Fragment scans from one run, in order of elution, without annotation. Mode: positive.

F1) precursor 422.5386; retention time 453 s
131.001 (661), 149.014 (999), 150.022 (196), 150.979 (196), 164.984 (305), 166.980 (221), 167.024 (386), 375.222 (254), 393.977 (262), 415.977 (196)

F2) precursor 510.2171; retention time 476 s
146.975 (55), 148.989 (58), 164.985 (999), 165.989 (58), 166.983 (65), 244.941 (114), 262.952 (72), 389.234 (255), 390.237 (79), 469.190 (98)

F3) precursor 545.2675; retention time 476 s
149.014 (158), 167.026 (105), 228.968 (267), 246.981 (899), 397.194 (205), 453.221 (999), 454.224 (240), 455.219 (134), 471.229 (373), 472.231 (146)

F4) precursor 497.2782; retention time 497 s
164.984 (40), 403.215 (36), 441.218 (194), 442.222 (72), 497.279 (999)

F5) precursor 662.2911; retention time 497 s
565.203 (267), 566.205 (72), 583.214 (74), 619.267 (94), 621.265 (999), 622.027 (59), 622.267 (400), 623.271 (105), 639.274 (398), 640.277 (166)

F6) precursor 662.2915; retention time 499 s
491.168 (57), 565.206 (226), 566.199 (65), 583.211 (83), 619.273 (64), 621.264 (999), 622.268 (413), 623.268 (79), 639.275 (390), 640.280 (164)

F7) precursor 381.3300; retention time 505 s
127.032 (45), 129.049 (334), 145.042 (129), 164.985 (58), 363.316 (134), 365.298 (64), 381.330 (999)

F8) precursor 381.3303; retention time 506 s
111.037 (58), 129.048 (275), 130.050 (76), 131.027 (64), 145.043 (231), 164.984 (63), 363.320 (145), 365.294 (40), 381.331 (999)

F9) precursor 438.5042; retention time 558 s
438.449 (47), 438.503 (999)

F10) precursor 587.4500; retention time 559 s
558.014 (106), 559.021 (22), 587.450 (999)

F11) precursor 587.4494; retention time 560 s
558.018 (143), 585.063 (25), 587.449 (999)

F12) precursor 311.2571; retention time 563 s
88.078 (999), 218.872 (527), 254.864 (390)

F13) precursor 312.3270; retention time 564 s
88.077 (122), 312.326 (999)

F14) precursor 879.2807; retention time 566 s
116.053 (34), 172.116 (97), 173.120 (14), 286.036 (36), 288.033 (13), 471.106 (999), 472.108 (234), 473.104 (537), 474.106 (112), 475.100 (51)

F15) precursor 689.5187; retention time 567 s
689.365 (21), 689.518 (999)

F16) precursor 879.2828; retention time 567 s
116.054 (23), 128.143 (15), 172.116 (106), 286.034 (27), 288.037 (12), 471.105 (999), 472.107 (234), 473.104 (552), 474.104 (77), 475.100 (34)

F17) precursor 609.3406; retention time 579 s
393.305 (50), 607.321 (79), 609.338 (999)

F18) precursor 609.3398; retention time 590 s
607.329 (97), 609.340 (999)

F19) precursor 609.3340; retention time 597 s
607.332 (49), 609.340 (999)

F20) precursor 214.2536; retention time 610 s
113.019 (44), 129.049 (149), 214.253 (999)

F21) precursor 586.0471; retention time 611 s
331.940 (51), 349.962 (58), 393.971 (90), 455.983 (50), 475.996 (85), 496.001 (64), 558.017 (999), 559.024 (141), 586.046 (309)

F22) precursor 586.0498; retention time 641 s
177.128 (78), 349.964 (44), 393.973 (57), 413.978 (46), 455.986 (90), 475.994 (132), 558.014 (999), 559.025 (118), 586.046 (486)

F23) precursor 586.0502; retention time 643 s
393.972 (61), 413.972 (55), 455.988 (97), 475.996 (138), 493.997 (58), 558.017 (999), 559.017 (149), 586.047 (460)

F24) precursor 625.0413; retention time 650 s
393.971 (18), 413.976 (14), 455.987 (17), 475.994 (19), 477.989 (39), 540.006 (104), 541.009 (15), 558.017 (37), 622.029 (999), 623.032 (178)

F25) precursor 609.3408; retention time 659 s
607.329 (79), 609.340 (999)

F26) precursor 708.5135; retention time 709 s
495.266 (627), 496.266 (140), 551.329 (845), 552.334 (370), 607.392 (999), 608.397 (460), 609.402 (84), 663.458 (893), 664.460 (399), 665.458 (102)

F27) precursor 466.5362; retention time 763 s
116.055 (86), 172.115 (183), 466.536 (999)

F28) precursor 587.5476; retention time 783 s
584.616 (13), 587.549 (999)

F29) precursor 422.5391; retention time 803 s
112.992 (120), 131.003 (752), 149.013 (999), 166.984 (87), 167.024 (398), 252.905 (99), 355.195 (165), 357.213 (106), 375.223 (134), 393.962 (93)

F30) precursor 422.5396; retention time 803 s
98.976 (111), 112.989 (138), 131.002 (999), 149.014 (795), 164.985 (119), 167.022 (386), 355.198 (123), 357.206 (103), 393.970 (109), 413.982 (131)

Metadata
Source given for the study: food metagenome
MS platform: maXis
Food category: beverage_nonalcoholic
Setting: liquid
Material: beverage
Extract: ethanol-water (9:1)
Method: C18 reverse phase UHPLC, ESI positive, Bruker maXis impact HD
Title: GFOP - Food - Beverage - Data set 1
Repository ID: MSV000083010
